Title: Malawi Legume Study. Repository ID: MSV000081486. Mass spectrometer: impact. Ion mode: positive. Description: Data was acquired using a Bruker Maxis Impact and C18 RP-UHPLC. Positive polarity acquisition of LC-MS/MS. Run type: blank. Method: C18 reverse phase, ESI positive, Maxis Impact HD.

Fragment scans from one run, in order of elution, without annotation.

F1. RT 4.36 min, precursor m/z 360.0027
354.9539 5
322.9753 4
295.1840 5
255.0751 5
248.0675 6
243.9401 4
186.0842 5
164.0796 21
163.0742 100
105.0339 11

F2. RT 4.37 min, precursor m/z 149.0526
136.0349 3
135.1201 5
132.0093 4
127.9104 4
121.0790 5
116.1353 3
106.0337 8
105.0330 100
88.9540 7
77.0382 3

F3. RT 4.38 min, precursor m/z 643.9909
641.3188 59
640.9996 76
602.0195 77
503.0637 41
475.2215 46
410.0541 48
337.1054 100
333.2065 68
202.0391 40
123.9658 40

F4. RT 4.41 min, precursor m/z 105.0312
105.0330 100
101.5360 5
95.0482 14
77.0376 8

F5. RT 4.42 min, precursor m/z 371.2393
371.2430 100
360.0073 16
349.0024 29
348.7343 14
348.0533 12
299.7981 12
247.9317 20
246.9586 13
229.9193 16
149.0608 15

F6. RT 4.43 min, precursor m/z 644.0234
641.3252 54
622.0286 100
602.0168 97
332.1480 47
289.9410 57
247.9436 53
233.0812 47
206.0305 47
149.0591 81
137.0079 53

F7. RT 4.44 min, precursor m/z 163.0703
163.0739 100
140.0377 6
123.0789 5
116.9652 5
105.0342 45
104.9125 6
102.9714 4
81.0668 5

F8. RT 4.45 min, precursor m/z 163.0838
155.0141 6
147.1164 8
131.0493 12
123.0781 7
121.1028 9
105.0328 100

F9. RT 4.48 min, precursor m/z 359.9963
343.1626 9
341.2417 6
325.2513 6
301.1344 5
297.9489 8
297.0580 7
164.0828 15
163.0750 100
149.0580 17
105.0330 27

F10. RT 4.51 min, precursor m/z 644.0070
644.0028 100
622.0181 9
602.0250 11
498.0064 15
479.4989 11
337.1053 19
292.9259 9
286.9939 9
149.1090 12
149.0598 11

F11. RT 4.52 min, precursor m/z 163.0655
160.0000 13
146.0703 10
144.9911 16
106.0375 11
106.0112 10
105.0331 100
105.0108 13
103.0560 10
91.0530 18
77.0413 11

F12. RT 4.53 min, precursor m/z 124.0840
124.0876 100
115.9584 3
113.9638 3
112.0363 4
97.0768 4
83.0605 4
80.0167 6

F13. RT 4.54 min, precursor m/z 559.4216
557.1923 28
541.3866 56
407.2921 27
350.2535 36
309.2141 41
291.2184 50
273.1648 37
175.1321 29
173.9990 26
117.0910 100

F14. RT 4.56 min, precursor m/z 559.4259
559.4189 33
542.4023 28
541.3983 100
438.0385 25
337.1047 25
303.0718 29
291.2132 31
233.1724 22
175.1316 56
117.0927 58

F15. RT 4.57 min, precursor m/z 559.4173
541.4009 100
445.2596 24
424.3699 25
265.8449 22
236.1208 24
231.1013 27
175.1337 56
135.0541 23
117.0890 68
90.9772 23

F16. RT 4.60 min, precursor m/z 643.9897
640.9919 100
492.7801 62
462.9913 60
408.0766 73
407.0539 81
365.1225 63
337.1071 83
251.0321 62
250.0543 77
247.9512 58

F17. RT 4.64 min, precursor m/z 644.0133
644.0118 100
641.0005 10
602.0302 7
487.0666 5
365.1406 6
337.0995 9
334.0917 10
315.0070 5
282.0624 6
197.0024 6

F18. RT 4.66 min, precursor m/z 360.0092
303.0373 5
289.7206 5
265.2677 5
227.1190 5
164.0741 12
163.0742 100
137.0556 4
115.0557 4
105.0338 9
95.0040 4

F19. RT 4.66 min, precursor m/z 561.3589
561.3577 100
518.0576 11
487.5647 10
460.9879 10
422.6710 10
373.0581 12
337.1090 23
215.0240 23
193.0067 11
158.0982 10

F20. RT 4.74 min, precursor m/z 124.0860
124.0867 100
83.0590 4

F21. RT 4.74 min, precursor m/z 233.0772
233.0781 100
215.0233 7
209.0620 14
197.0110 9
196.0958 5
190.0176 5
175.0617 6
167.9487 5
152.9361 5
105.0333 10

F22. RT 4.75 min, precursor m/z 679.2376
367.1420 3
366.1396 21
366.0947 2
365.1357 100
338.1069 13
337.1046 48

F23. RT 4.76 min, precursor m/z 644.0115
644.0085 100
641.0112 15
602.0206 12
518.0092 10
365.1373 14
339.1195 10
337.1043 12
282.0986 13
197.0124 12
149.0624 20

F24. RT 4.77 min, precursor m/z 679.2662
366.1381 28
365.1346 100
338.1071 15
337.1023 57

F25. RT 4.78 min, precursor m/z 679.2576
367.1411 3
366.1392 23
365.1358 100
338.1084 11
337.1043 56

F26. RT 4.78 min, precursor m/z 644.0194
640.9982 100
511.0340 26
508.0549 24
456.9385 27
337.1037 68
330.0343 22
309.9543 22
285.0584 31
282.0115 22
154.9330 21

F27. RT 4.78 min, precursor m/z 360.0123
298.0080 8
238.0509 8
238.0192 11
198.1881 7
189.0448 7
183.7782 10
172.0421 7
163.0753 100
105.0350 13
96.0216 9

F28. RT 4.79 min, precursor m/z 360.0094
357.9988 7
349.0008 5
339.1627 6
267.9164 5
173.0124 6
164.0796 9
163.0750 100
158.0631 5
150.0613 5
105.0332 20

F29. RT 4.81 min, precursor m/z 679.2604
367.1403 2
366.1395 31
365.1360 100
339.1051 2
338.1091 16
337.1033 61

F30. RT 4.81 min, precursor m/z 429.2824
429.2846 100
427.3119 9
427.0996 12
407.0607 14
400.0127 7
388.1518 6
265.8762 7
233.0794 7
179.0081 7
105.0377 6

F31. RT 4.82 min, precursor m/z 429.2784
429.2819 100
387.2299 9
381.0583 8
332.9487 11
265.0226 13
209.0648 11
200.0911 8
168.1541 8
166.0879 8
105.0374 8

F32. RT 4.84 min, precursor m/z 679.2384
367.1424 2
366.1409 21
366.0944 2
365.1364 100
365.0865 3
338.1073 13
337.1041 59

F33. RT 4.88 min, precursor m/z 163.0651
153.0224 12
144.9427 10
139.9848 8
113.9610 13
106.0369 13
105.0344 100
84.9594 13
83.0567 14

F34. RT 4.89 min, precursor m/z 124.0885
124.0855 100
120.9808 2
104.9671 4
102.9723 7
100.9460 3
84.0442 3
83.0595 3

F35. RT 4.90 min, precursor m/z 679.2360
367.1472 3
366.1396 21
365.1351 100
338.1074 7
337.1052 48

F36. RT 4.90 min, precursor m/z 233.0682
216.0716 19
215.0202 35
199.0450 19
198.0034 33
197.0049 24
196.0231 21
185.9622 19
172.9588 30
151.0312 19
105.0334 100

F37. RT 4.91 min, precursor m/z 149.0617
149.0588 100
146.9827 1
134.9529 1
124.9624 1
105.0328 26
93.0709 2

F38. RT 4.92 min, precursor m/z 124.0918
119.0272 57
90.9496 83
84.9615 66
83.0608 100

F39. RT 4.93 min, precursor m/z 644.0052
644.0038 100
626.8372 13
473.2655 9
420.9966 8
401.3537 8
400.9427 9
334.0889 9
215.0272 9
167.0805 9
149.0625 12

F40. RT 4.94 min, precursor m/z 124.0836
124.0862 100
113.9627 4
107.0620 4
83.0618 3
79.0549 5

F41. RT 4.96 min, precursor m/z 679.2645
366.1394 14
365.1360 100
365.0653 3
338.1047 7
337.1033 48

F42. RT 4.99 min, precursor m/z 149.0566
149.0585 100
136.9953 2
133.9575 1
132.0925 1
130.0854 1
122.0218 2
106.0389 3
105.0329 23
105.0018 1
77.0384 1

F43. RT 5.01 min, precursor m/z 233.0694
218.0661 51
217.1501 47
215.0490 34
215.0232 100
197.0132 42
192.9696 37
163.0537 42
151.0763 51
105.0325 93
94.0696 61

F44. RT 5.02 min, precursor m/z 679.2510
367.1438 4
366.1411 23
365.1360 100
339.1047 3
338.1086 9
337.1029 64
337.0277 3

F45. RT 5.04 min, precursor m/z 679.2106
366.1383 29
365.1360 100
365.0781 5
338.1063 4
337.1056 44

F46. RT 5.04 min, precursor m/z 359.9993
349.0063 7
339.0076 7
331.9692 5
309.9962 5
263.9595 7
164.0771 11
163.0738 100
149.0633 6
121.1001 5
105.0335 14

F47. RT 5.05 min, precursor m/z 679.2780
366.1382 24
365.1351 100
338.1063 8
337.1019 51

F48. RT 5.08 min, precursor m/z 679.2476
367.1479 3
366.1393 25
365.1355 100
338.1070 10
337.1040 54
337.0464 2

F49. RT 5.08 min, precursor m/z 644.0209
640.9935 64
462.1235 47
438.1089 53
342.0930 50
341.2415 57
337.1201 92
334.1029 88
326.9297 50
149.0612 100
125.9937 44

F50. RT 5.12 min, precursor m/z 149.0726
146.0617 10
131.9276 4
124.9596 8
123.9634 10
106.0278 4
105.0334 100
95.0407 4
77.0392 13

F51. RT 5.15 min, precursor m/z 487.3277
487.3279 100
435.2867 10
402.9348 12
348.1044 10
292.8871 11
285.0414 14
215.0231 32
173.0803 10
105.0304 14
99.9830 10

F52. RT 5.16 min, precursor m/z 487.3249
487.3230 100
392.0880 9
365.0038 8
344.1869 10
334.1058 11
268.9656 9
215.0175 8
197.0150 10
173.0818 16
172.0468 8

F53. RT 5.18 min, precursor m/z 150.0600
150.0617 100
148.0963 9
132.0050 8
131.9313 8
122.0174 9
119.0018 8
106.0358 9
105.0349 94

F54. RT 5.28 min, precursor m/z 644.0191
644.0103 100
617.5504 5
476.4585 6
338.1018 7
337.1096 13
278.0186 5
247.9452 6
246.1231 7
211.0614 5
203.0554 5

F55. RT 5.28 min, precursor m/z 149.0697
132.0041 7
123.9656 5
115.0303 7
109.0747 8
108.0528 4
106.0397 29
105.0326 100
99.0042 8
90.9017 6
77.0398 6

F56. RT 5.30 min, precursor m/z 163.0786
163.0754 92
136.9543 6
105.0338 100
98.9873 5
84.9534 8

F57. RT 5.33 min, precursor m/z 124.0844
124.0869 100
115.9644 2
114.9352 2
113.9600 2

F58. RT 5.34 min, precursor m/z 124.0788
117.9562 93
115.9385 81
108.9591 100
108.0430 81
100.0187 89
83.0595 85

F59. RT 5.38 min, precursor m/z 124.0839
124.0861 100
84.0443 5
80.0574 5

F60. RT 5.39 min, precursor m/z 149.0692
135.9877 6
132.1044 9
130.0866 6
123.9640 11
106.0354 5
105.9651 4
105.0327 100
95.0475 6
77.0356 9

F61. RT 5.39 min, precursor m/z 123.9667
123.9642 100
107.0588 48
105.9536 50
99.9436 36
97.1008 44

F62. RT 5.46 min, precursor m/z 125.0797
125.0807 100
108.0559 10
102.9702 30
84.9608 35

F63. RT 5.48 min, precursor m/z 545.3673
545.3719 30
502.4771 11
412.8969 10
410.2455 10
337.1006 100
328.9369 9
296.9981 11
241.9959 11
233.0771 19
164.1053 14

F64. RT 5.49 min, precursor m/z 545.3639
545.3636 90
522.6995 8
500.9253 10
459.1512 10
338.1082 24
337.1059 100
284.0818 7
246.9317 12
229.8904 9
125.0021 8

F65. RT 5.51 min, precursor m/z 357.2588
357.2613 100
355.2817 24
346.1940 6
340.2286 6
332.7596 5
225.0992 6
220.1792 7
176.9952 5
163.0741 28
163.0471 7

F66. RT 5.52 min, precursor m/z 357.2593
357.2592 100
355.2892 31
355.2374 12
341.2394 8
253.1414 10
250.9913 6
197.0481 6
181.0871 9
163.0759 15
105.0356 15

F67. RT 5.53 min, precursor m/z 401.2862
401.2867 100
399.3072 36
399.0747 8
391.0266 9
377.0039 12
366.9988 14
357.9987 12
356.9974 25
133.9689 12
115.9632 9

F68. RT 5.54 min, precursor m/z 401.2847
401.2885 100
399.3091 22
399.2630 10
379.0114 10
377.0048 13
366.9954 9
358.0336 9
285.9546 8
149.0701 8
115.9606 15

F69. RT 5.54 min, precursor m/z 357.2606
357.2614 100
355.2790 21
349.0038 7
321.1883 4
314.0532 6
241.0022 6
175.0760 4
163.0717 32
132.9697 5
105.0319 14

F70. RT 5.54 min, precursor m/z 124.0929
84.0402 100

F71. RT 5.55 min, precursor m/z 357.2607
357.2617 100
355.2849 48
333.6504 8
326.1661 7
320.1737 7
300.2112 6
267.0406 7
215.0306 8
187.0795 7
163.0748 35

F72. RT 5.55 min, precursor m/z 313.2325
313.2343 15
150.0638 6
149.0590 100
105.0321 10

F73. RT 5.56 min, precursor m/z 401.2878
401.2884 100
399.3071 44
399.0725 13
377.9956 21
376.9962 26
366.9930 15
215.0236 15
149.0609 16
133.9696 26
115.9613 19

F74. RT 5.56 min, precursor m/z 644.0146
644.0099 100
641.5413 10
641.3848 14
520.7571 6
516.4274 6
381.2945 9
337.1050 13
329.2035 7
163.0385 8
149.0610 9

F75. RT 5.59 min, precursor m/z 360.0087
358.2675 13
341.9976 4
341.2820 4
340.2574 4
238.1212 5
164.0769 16
163.0737 100
163.0397 5
147.0408 4
105.0319 21

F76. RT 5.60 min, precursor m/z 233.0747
233.0776 100
215.0236 18
211.0610 8
209.9631 8
209.0499 8
208.8892 9
178.9963 7
163.0743 9
145.0972 8
105.0349 16

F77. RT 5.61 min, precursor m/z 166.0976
166.0962 100
162.0069 6
157.0120 5
149.0898 4
125.9843 17
125.0966 5
124.0859 44
102.9729 14
84.9606 22
84.0469 8

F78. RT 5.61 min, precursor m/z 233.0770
233.0772 100
231.0582 8
218.0719 18
216.0217 9
209.0601 8
204.0415 9
197.0119 18
183.0890 8
169.9530 8
105.0327 12

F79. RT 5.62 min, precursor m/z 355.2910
353.2242 56
353.1664 60
353.0940 100
342.2534 56
307.9935 71
285.9680 54
202.9502 50
202.0459 58
201.1564 75
105.0341 94

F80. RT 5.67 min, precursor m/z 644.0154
644.0065 100
641.7513 9
583.6342 8
550.1473 8
368.9841 10
333.2168 9
330.0472 8
327.1604 8
190.9652 12
149.0660 10

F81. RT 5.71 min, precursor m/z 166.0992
166.0983 100
162.0091 18
148.0913 17
143.9946 8
125.9848 20
124.0840 36
102.9689 16
85.0637 7
84.9595 12
84.0436 8

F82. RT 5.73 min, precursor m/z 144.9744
131.9602 15
123.9663 6
121.9655 100
118.0856 2
84.9608 2

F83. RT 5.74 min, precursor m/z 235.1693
235.1656 100
223.9608 6
197.0160 7
195.0097 6
179.1050 13
163.0970 7
163.0746 13
161.1100 6
125.0321 10
94.0751 6

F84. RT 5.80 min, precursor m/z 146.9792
146.9792 26
133.9588 10
129.0282 2
124.9706 6
124.0096 3
123.9638 100
121.9664 9
104.0454 3

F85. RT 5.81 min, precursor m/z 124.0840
124.0867 100
115.9636 2
113.9654 2
112.0376 3
96.0557 2
83.0592 6

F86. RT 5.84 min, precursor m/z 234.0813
221.1348 78
218.0708 59
208.0132 47
203.9883 49
197.0121 100
192.1237 57
167.0436 59
165.0587 49
113.9634 57
105.0310 65

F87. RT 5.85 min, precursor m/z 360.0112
321.1586 9
287.0937 10
177.0213 10
164.0791 27
163.0740 100
157.0524 9
149.0625 9
130.8848 9
105.0324 26
95.0473 10

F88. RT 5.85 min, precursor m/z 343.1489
341.2527 4
309.8925 3
294.9972 4
223.1310 3
197.0102 3
164.0791 12
163.0733 100
133.0309 3
117.0385 3
105.0334 16

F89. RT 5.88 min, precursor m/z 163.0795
157.0252 13
149.0631 16
109.0684 12
106.0387 23
105.0332 100

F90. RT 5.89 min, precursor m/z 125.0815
125.0824 100
108.0512 8
107.0581 14
91.9533 6
84.9608 13
83.0605 7

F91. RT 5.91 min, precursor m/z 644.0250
639.3108 95
601.0275 81
571.1609 76
527.9474 65
507.0363 86
499.5384 100
349.0750 73
337.1018 100
288.9183 65
232.9304 68

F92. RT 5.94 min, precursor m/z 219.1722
219.1743 100
215.0229 37
197.0135 12
196.0779 11
195.0327 9
165.0544 7
164.1139 5
158.0770 5
129.1025 7
105.0337 42

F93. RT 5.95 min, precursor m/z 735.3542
679.5565 6
664.1808 6
622.0358 8
608.5981 7
423.2373 17
422.2407 17
421.2326 100
337.1063 15
321.1358 7
224.7658 7

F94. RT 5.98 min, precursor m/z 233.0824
233.0806 100
226.0611 7
223.8531 8
220.1341 9
214.0780 14
212.0269 9
187.8827 7
151.0981 9
125.0274 9
105.0417 14

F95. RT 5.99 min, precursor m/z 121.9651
121.9667 100
119.0301 7
105.0759 10

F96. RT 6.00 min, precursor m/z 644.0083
644.0117 100
632.6711 9
602.0295 13
595.0148 11
427.1957 11
420.7040 9
309.2753 10
289.9847 9
247.0874 11
150.0633 9

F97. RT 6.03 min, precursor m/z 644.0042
644.0067 100
638.9966 7
625.4483 8
445.1278 7
389.0751 7
375.9732 8
343.0782 9
323.0543 10
315.0923 10
247.0942 6

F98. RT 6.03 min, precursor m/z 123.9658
123.9646 100
113.9621 19
108.9585 12
107.0631 11
107.0413 13
98.0866 20
90.9469 19
83.0486 10

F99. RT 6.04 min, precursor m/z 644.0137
644.0124 100
556.2659 10
434.9049 11
365.1349 9
338.0956 14
337.1066 25
326.1878 9
311.0037 12
205.0159 17
149.0583 15

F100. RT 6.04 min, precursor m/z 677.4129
677.4164 12
631.4068 4
366.1368 15
365.1346 100
365.0734 3
338.1115 8
337.1056 56

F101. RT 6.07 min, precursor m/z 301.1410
301.1393 100
283.1742 10
270.0796 12
250.9887 10
199.1645 9
194.0708 10
155.1089 13
144.0041 13
115.0729 9
88.0782 10

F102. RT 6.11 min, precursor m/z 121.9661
121.9653 100
117.9383 5
113.9639 9
111.9644 6
107.0243 8
105.0696 6
104.0071 7

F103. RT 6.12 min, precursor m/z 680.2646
678.3986 4
677.4081 5
366.1371 28
365.1362 100
365.0498 3
338.1089 11
337.1044 64

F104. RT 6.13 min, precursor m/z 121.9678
121.9662 100
115.9579 6
115.9451 5
113.9679 11
108.9568 5
103.9585 6
98.9493 5
95.0446 8

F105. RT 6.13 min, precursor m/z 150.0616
150.0654 56
148.0585 4
139.0103 6
109.0612 8
108.0327 10
106.0393 5
105.0322 100
83.0543 6

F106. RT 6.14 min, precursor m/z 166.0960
166.0975 79
143.9963 6
126.1048 6
126.0785 12
125.0831 23
124.0865 100
121.0805 9
102.9724 10
85.0411 6
84.9596 20

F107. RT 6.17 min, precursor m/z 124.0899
124.0876 100
83.0626 2
81.9369 2
79.0567 3

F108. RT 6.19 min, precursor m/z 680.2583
678.4036 2
367.1435 3
366.1381 30
365.1346 100
365.0047 2
338.1080 14
337.1048 70

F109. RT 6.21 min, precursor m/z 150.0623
150.0642 100
134.0705 21
131.9759 8
128.0169 13
127.9376 11
110.0851 9
109.0758 23
106.0342 13
105.0330 63
105.0149 13

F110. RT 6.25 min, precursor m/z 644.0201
644.0140 100
584.0930 6
557.0936 7
535.3208 7
487.5433 6
469.5182 7
366.1528 10
365.1337 10
180.0211 6
99.0381 6

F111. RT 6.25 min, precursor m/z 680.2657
367.1405 6
366.1387 25
365.1354 100
365.0717 4
338.1104 13
337.1060 49
337.0177 3

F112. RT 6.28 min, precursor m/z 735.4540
732.1489 57
690.4515 93
689.4384 100
683.2366 48
677.3985 67
538.9732 58
409.0559 67
142.1021 63
116.1078 45
95.0515 50

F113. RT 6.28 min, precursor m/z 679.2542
366.1420 21
365.1346 100
339.1128 2
338.1086 10
337.1047 52

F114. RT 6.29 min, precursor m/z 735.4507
735.4519 100
689.4407 6
586.0325 7
550.0627 7
337.1027 11
337.0830 7
288.8749 6
261.1245 8
149.0587 12
117.0862 6

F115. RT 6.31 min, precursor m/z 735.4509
735.4459 100
689.4517 23
622.0162 14
590.8777 10
483.9404 12
396.2774 11
389.8878 10
265.1069 13
253.0113 14
183.0594 10

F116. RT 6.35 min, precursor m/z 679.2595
677.4035 2
367.1446 3
366.1402 23
365.1369 100
338.1069 9
337.1043 43

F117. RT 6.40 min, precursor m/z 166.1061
162.0054 10
125.0797 10
125.0614 15
124.0848 100
120.9810 11
106.8938 14
105.0356 14
96.0834 11
84.9586 12
83.0880 15

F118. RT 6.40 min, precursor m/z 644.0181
644.0153 100
471.7024 9
417.1050 8
371.1964 7
365.1334 15
337.1013 7
327.1508 6
312.8011 9
303.1327 9
80.9500 9
